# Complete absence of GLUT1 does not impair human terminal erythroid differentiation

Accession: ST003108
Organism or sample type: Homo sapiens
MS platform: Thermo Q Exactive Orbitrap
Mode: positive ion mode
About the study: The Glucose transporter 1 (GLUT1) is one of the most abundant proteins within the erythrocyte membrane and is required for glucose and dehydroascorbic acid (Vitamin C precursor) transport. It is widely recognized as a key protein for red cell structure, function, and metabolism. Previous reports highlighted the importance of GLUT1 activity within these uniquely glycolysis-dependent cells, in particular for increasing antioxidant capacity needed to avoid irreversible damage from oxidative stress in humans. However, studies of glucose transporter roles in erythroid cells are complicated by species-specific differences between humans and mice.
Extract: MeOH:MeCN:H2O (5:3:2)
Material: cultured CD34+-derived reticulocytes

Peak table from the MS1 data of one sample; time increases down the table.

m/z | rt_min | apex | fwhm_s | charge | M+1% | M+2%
124.0507 | 2.23 | 5.7e4 | 3 | - | - | -
137.0821 | 2.23 | 4.8e4 | 8 | - | - | -
299.2189 | 2.23 | 4.5e4 | 2 | - | - | -
138.0661 | 2.23 | 4.4e4 | 3 | - | - | -
163.1480 | 2.23 | 3.9e4 | 3 | - | - | -
152.0817 | 2.23 | 3.3e4 | 4 | - | - | -
135.0790 | 2.23 | 2.9e4 | 4 | - | - | -
195.1226 | 2.23 | 2.9e4 | 2 | - | - | -
148.0868 | 2.23 | 2.5e4 | 7 | - | - | -
121.0636 | 2.23 | 2.5e4 | 8 | - | - | -
108.0560 | 2.23 | 2.4e4 | 6 | - | - | -
134.0712 | 2.23 | 2.4e4 | 7 | - | - | -
369.2991 | 2.23 | 2.2e4 | 2 | - | - | -
160.0743 | 2.23 | 2.1e4 | 8 | - | - | -
175.0979 | 2.23 | 2.0e4 | 9 | - | - | -
121.1014 | 2.23 | 1.9e4 | 2 | - | - | -
116.1437 | 2.23 | 1.8e4 | 12 | - | - | -
177.1134 | 2.23 | 1.6e4 | 7 | - | - | -
194.1399 | 2.23 | 1.4e4 | 7 | - | - | -
177.0770 | 2.23 | 1.3e4 | 6 | - | - | -
135.0665 | 2.23 | 1.2e4 | 13 | - | - | -
202.1086 | 2.23 | 1.2e4 | 4 | - | - | -
90.0556 | 2.23 | 1.2e4 | 54 | - | - | -
200.0929 | 2.23 | 1.1e4 | 5 | - | - | -
165.0771 | 2.23 | 1.1e4 | 17 | - | - | -
123.1170 | 2.23 | 1.0e4 | 4 | - | - | -
211.2054 | 2.23 | 9.5e3 | 8 | - | - | -
130.0499 | 2.23 | 8.8e3 | 6 | - | - | -
453.3180 | 2.24 | 2.8e5 | 3 | 1 | 25 | -
100.0636 | 2.24 | 2.7e5 | 6 | 1 | 5 | -
72.0690 | 2.24 | 1.7e5 | 8 | - | - | -
111.0920 | 2.24 | 1.5e5 | 3 | - | - | -
126.1027 | 2.24 | 1.4e5 | 3 | - | - | -
432.3678 | 2.24 | 1.3e5 | 3 | 1 | 25 | -
492.3887 | 2.24 | 1.2e5 | 2 | 1 | 28 | -
112.0873 | 2.24 | 1.2e5 | 3 | - | - | -
87.0923 | 2.24 | 1.2e5 | 3 | - | - | -
163.0977 | 2.24 | 1.1e5 | 8 | - | - | -
476.3939 | 2.24 | 9.8e4 | 3 | 1 | 34 | -
110.0716 | 2.24 | 8.8e4 | 3 | - | - | -
98.0718 | 2.24 | 8.3e4 | 6 | - | - | -
97.0765 | 2.24 | 8.2e4 | 3 | - | - | -
123.0792 | 2.24 | 6.9e4 | 5 | - | - | -
95.0609 | 2.24 | 6.6e4 | 3 | - | - | -
128.1183 | 2.24 | 6.1e4 | 3 | - | - | -
335.2188 | 2.24 | 5.9e4 | 3 | - | - | -
312.3256 | 2.24 | 5.7e4 | 7 | - | - | -
153.1134 | 2.24 | 5.6e4 | 3 | - | - | -
82.0533 | 2.24 | 5.2e4 | 5 | - | - | -
71.0612 | 2.24 | 4.2e4 | 3 | - | - | -
113.1077 | 2.24 | 4.2e4 | 7 | - | - | -
109.0764 | 2.24 | 4.1e4 | 6 | - | - | -
96.0562 | 2.24 | 4.1e4 | 6 | - | - | -
70.0660 | 2.24 | 4.1e4 | 3 | - | - | -
120.0558 | 2.24 | 4.0e4 | 3 | - | - | -
161.0821 | 2.24 | 4.0e4 | 3 | - | - | -
68.0504 | 2.24 | 3.9e4 | 6 | - | - | -
155.1290 | 2.24 | 3.8e4 | 3 | - | - | -
99.0922 | 2.24 | 3.7e4 | 4 | - | - | -
138.1025 | 2.24 | 3.6e4 | 4 | - | - | -
72.0452 | 2.24 | 3.3e4 | 11 | - | - | -
425.2658 | 2.24 | 2.7e4 | 2 | - | - | -
72.0816 | 2.24 | 2.6e4 | 5 | - | - | -
277.2158 | 2.24 | 2.6e4 | 3 | - | - | -
150.1025 | 2.24 | 2.6e4 | 4 | - | - | -
296.2581 | 2.24 | 2.5e4 | 2 | - | - | -
76.0401 | 2.24 | 2.5e4 | 3 | - | - | -
96.0687 | 2.24 | 2.3e4 | 7 | - | - | -
117.0661 | 2.24 | 2.2e4 | 3 | - | - | -
318.2400 | 2.24 | 2.1e4 | 2 | - | - | -
330.2633 | 2.24 | 2.0e4 | 2 | - | - | -
469.2923 | 2.24 | 2.0e4 | 2 | - | - | -
75.0561 | 2.24 | 2.0e4 | 7 | - | - | -
125.1075 | 2.24 | 2.0e4 | 6 | - | - | -
152.1182 | 2.24 | 1.8e4 | 10 | - | - | -
154.0974 | 2.24 | 1.8e4 | 10 | - | - | -
87.0560 | 2.24 | 1.7e4 | 7 | - | - | -
114.1029 | 2.24 | 1.7e4 | 7 | - | - | -
381.3509 | 2.24 | 1.7e4 | 3 | - | - | -
101.1078 | 2.24 | 1.6e4 | 7 | - | - | -
84.0563 | 2.24 | 1.5e4 | 8 | - | - | -
127.0867 | 2.24 | 1.5e4 | 8 | - | - | -
115.0505 | 2.24 | 1.4e4 | 9 | - | - | -
147.0663 | 2.24 | 1.4e4 | 4 | - | - | -
528.3073 | 2.24 | 1.4e4 | 2 | - | - | -
84.0451 | 2.24 | 1.4e4 | 8 | - | - | -
169.1447 | 2.24 | 1.3e4 | 8 | - | - | -
362.2453 | 2.24 | 1.2e4 | 17 | - | - | -
115.0869 | 2.24 | 9.6e3 | 5 | - | - | -
281.0506 | 2.24 | 2.8e5 | 2 | - | - | -
299.0787 | 2.24 | 2.4e5 | 2 | - | - | -
224.0630 | 2.24 | 2.1e5 | 2 | - | - | -
355.0694 | 2.24 | 2.1e5 | 2 | - | - | -
434.1690 | 2.24 | 2.1e5 | 2 | 1 | 34 | 18
427.0671 | 2.24 | 1.4e5 | 2 | 1 | 31 | 26
322.0772 | 2.24 | 1.1e5 | 2 | - | - | -
406.1378 | 2.24 | 9.3e4 | 2 | - | - | -
365.1355 | 2.24 | 9.0e4 | 2 | 1 | 21 | -
248.0586 | 2.24 | 8.5e4 | 2 | - | - | -
150.0444 | 2.24 | 6.6e4 | 2 | - | - | -
207.0323 | 2.24 | 5.7e4 | 2 | - | - | -
299.0614 | 2.24 | 5.3e4 | 2 | - | - | -
191.0707 | 2.24 | 5.3e4 | 2 | - | - | -
469.0519 | 2.24 | 5.2e4 | 2 | - | - | -
282.0496 | 2.24 | 5.1e4 | 2 | - | - | -
163.0752 | 2.24 | 5.1e4 | 2 | - | - | -
335.1249 | 2.24 | 5.0e4 | 1 | - | - | -
295.2263 | 2.24 | 5.0e4 | 3 | - | - | -
317.2084 | 2.24 | 4.7e4 | 3 | - | - | -
174.0400 | 2.24 | 4.4e4 | 2 | - | - | -
192.1241 | 2.24 | 9.7e3 | 6 | - | - | -
129.0659 | 2.24 | 9.5e3 | 2 | - | - | -
530.2871 | 2.25 | 6.8e4 | 2 | 1 | 28 | -
209.1535 | 2.25 | 2.2e4 | 5 | - | - | -
193.1585 | 2.25 | 2.2e4 | 6 | - | - | -
263.1978 | 2.25 | 1.3e4 | 3 | - | - | -
241.2159 | 2.25 | 1.2e4 | 3 | - | - | -
430.3756 | 2.26 | 3.4e4 | 5 | - | - | -
367.3354 | 2.26 | 3.3e4 | 3 | 1 | 35 | -
672.4200 | 2.26 | 2.1e4 | 9 | - | - | -
218.9196 | 2.26 | 1.3e4 | 15 | - | - | -
399.2501 | 2.27 | 1.0e5 | 2 | - | - | -
200.2007 | 2.27 | 9.5e4 | 2 | - | - | -
421.2319 | 2.27 | 5.5e4 | 2 | - | - | -
469.3647 | 2.27 | 4.4e4 | 4 | 1 | 36 | -
158.9640 | 2.27 | 4.2e4 | 17 | - | - | -
650.4379 | 2.27 | 3.8e4 | 9 | 1 | 51 | -
539.1277 | 2.27 | 2.5e4 | 2 | - | - | -
388.3932 | 2.27 | 1.7e4 | 4 | - | - | -
848.5361 | 2.27 | 1.6e4 | 14 | - | - | -
508.3756 | 2.27 | 1.3e4 | 17 | - | - | -
749.5290 | 2.27 | 9.0e3 | 13 | - | - | -
108.0812 | 2.27 | 6.4e3 | 10 | - | - | -
281.1719 | 2.28 | 1.1e5 | 2 | - | - | -
651.4777 | 2.28 | 8.8e3 | 11 | - | - | -
324.2165 | 2.29 | 1.3e5 | 2 | - | - | -
317.1145 | 2.29 | 9.3e4 | 2 | - | - | -
205.0858 | 2.29 | 8.4e4 | 4 | - | - | -
443.2094 | 2.29 | 6.6e4 | 2 | - | - | -
711.4070 | 2.29 | 4.7e4 | 3 | 1 | 43 | -
556.1542 | 2.29 | 4.0e4 | 2 | - | - | -
738.5414 | 2.29 | 1.2e4 | 13 | - | - | -
463.3772 | 2.29 | 1.1e4 | 2 | - | - | -
157.0834 | 2.29 | 7.1e3 | 8 | - | - | -
561.1099 | 2.29 | 5.5e4 | 4 | 1 | 49 | 26
521.1174 | 2.29 | 3.7e4 | 3 | 1 | 41 | -
584.1856 | 2.29 | 3.2e4 | 4 | - | - | -
528.4100 | 2.29 | 1.6e4 | 2 | - | - | -
282.2786 | 2.29 | 1.3e4 | 4 | - | - | -
586.1837 | 2.29 | 1.0e4 | 3 | - | - | -
90.9773 | 2.30 | 1.5e5 | 32 | - | - | -
319.2241 | 2.30 | 5.2e4 | 5 | 1 | 23 | -
440.3577 | 2.30 | 4.1e4 | 2 | - | - | -
484.3837 | 2.30 | 3.5e4 | 2 | - | - | -
445.3128 | 2.30 | 3.3e4 | 2 | - | - | -
291.2292 | 2.30 | 1.6e4 | 2 | - | - | -
726.5388 | 2.30 | 1.5e4 | 19 | 1 | 39 | -
342.3000 | 2.30 | 8.3e3 | 5 | - | - | -
170.1538 | 2.30 | 7.3e3 | 7 | - | - | -
801.5521 | 2.30 | 6.9e3 | 4 | - | - | -
360.3231 | 2.31 | 2.2e5 | 3 | 1 | 23 | -
357.2606 | 2.31 | 8.2e4 | 2 | - | - | -
401.2869 | 2.31 | 7.8e4 | 2 | - | - | -
321.3147 | 2.31 | 6.6e4 | 3 | 1 | 21 | -
226.9512 | 2.31 | 6.4e4 | 16 | - | - | -
675.6751 | 2.31 | 6.1e4 | 3 | 1 | 50 | -
396.3316 | 2.31 | 5.2e4 | 2 | - | - | -
413.2656 | 2.31 | 4.7e4 | 8 | 1 | 26 | -
82.9456 | 2.31 | 4.7e4 | 35 | - | - | -
352.3053 | 2.31 | 4.2e4 | 2 | - | - | -
216.9225 | 2.31 | 3.4e4 | 16 | - | - | -
335.2788 | 2.31 | 2.9e4 | 2 | - | - | -
380.3366 | 2.31 | 2.0e4 | 2 | - | - | -
697.6573 | 2.31 | 2.0e4 | 2 | - | - | -
135.0028 | 2.31 | 1.4e4 | 22 | - | - | -
367.2632 | 2.31 | 1.2e4 | 8 | - | - | -
240.2319 | 2.31 | 1.1e4 | 4 | - | - | -
468.3891 | 2.31 | 1.1e4 | 7 | - | - | -
392.3129 | 2.31 | 1.1e4 | 3 | - | - | -
696.4159 | 2.31 | 1.0e4 | 4 | - | - | -
142.1105 | 2.31 | 8.5e3 | 4 | - | - | -
315.1671 | 2.31 | 8.5e3 | 10 | - | - | -
107.9672 | 2.31 | 7.5e3 | 7 | - | - | -
818.5618 | 2.31 | 7.4e3 | 5 | - | - | -
254.2476 | 2.31 | 7.0e3 | 5 | - | - | -
206.8937 | 2.31 | 6.7e3 | 5 | - | - | -
313.2345 | 2.32 | 1.0e5 | 2 | - | - | -
269.2083 | 2.32 | 9.5e4 | 3 | - | - | -
291.2525 | 2.32 | 4.4e4 | 2 | - | - | -
336.3103 | 2.32 | 1.8e4 | 2 | - | - | -
305.2448 | 2.32 | 1.3e4 | 24 | - | - | -
528.3082 | 2.32 | 1.1e4 | 2 | - | - | -
929.2229 | 2.32 | 7.2e3 | 5 | - | - | -
839.5103 | 2.32 | 7.2e3 | 6 | - | - | -
837.6775 | 2.32 | 6.6e3 | 6 | - | - | -
247.2265 | 2.33 | 2.5e4 | 2 | - | - | -
271.1690 | 2.33 | 1.9e4 | 3 | - | - | -
350.3027 | 2.33 | 1.4e4 | 2 | - | - | -
460.7991 | 2.33 | 1.3e4 | 2 | - | - | -
348.2871 | 2.33 | 9.6e3 | 2 | - | - | -
